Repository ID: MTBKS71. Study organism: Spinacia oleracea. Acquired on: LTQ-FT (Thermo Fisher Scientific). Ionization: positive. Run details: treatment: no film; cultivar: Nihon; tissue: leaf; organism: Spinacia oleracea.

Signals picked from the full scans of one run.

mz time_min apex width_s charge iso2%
1268.793 14.19 2.0e4 9 1 -
209.129 14.19 1.4e4 9 - -
921.451 14.19 1.1e4 12 - -
1105.733 14.19 9.8e3 9 - -
168.101 14.22 2.3e4 9 - -
541.282 14.22 1.2e4 31 - -
691.081 14.25 1.7e4 14 - -
614.295 14.25 1.7e4 14 - -
552.867 14.25 1.5e4 18 - -
394.907 14.25 1.1e4 18 - -
789.833 14.28 1.4e4 22 - -
691.107 14.31 1.6e4 22 - -
614.322 14.31 1.3e4 5 - -
236.184 14.31 1.2e4 24 - -
271.075 14.31 1.2e4 7 - -
552.891 14.31 1.1e4 7 - -
1105.752 14.31 8.4e3 22 - -
502.630 14.31 7.9e3 17 - -
425.303 14.31 7.2e3 13 - -
1382.173 14.34 8.6e3 19 - -
614.314 14.37 1.5e4 13 - -
789.822 14.37 1.3e4 8 - -
552.884 14.37 1.2e4 13 - -
502.623 14.37 8.9e3 21 - -
460.739 14.37 8.3e3 15 - -
551.353 14.47 1.1e4 48 - -
394.920 14.47 9.8e3 35 - -
688.157 14.50 1.7e4 9 - -
478.138 14.50 1.2e4 7 - -
374.109 14.59 1.9e4 7 - -
236.184 14.59 1.2e4 11 - -
309.998 14.59 7.2e3 41 - -
789.804 14.62 1.3e4 17 - -
1382.114 14.62 8.0e3 13 - -
691.067 14.65 1.3e4 13 - -
394.902 14.65 8.6e3 7 - -
502.598 14.65 8.5e3 7 - -
425.279 14.65 8.2e3 11 - -
552.866 14.68 1.2e4 21 - -
502.608 14.68 9.2e3 13 - -
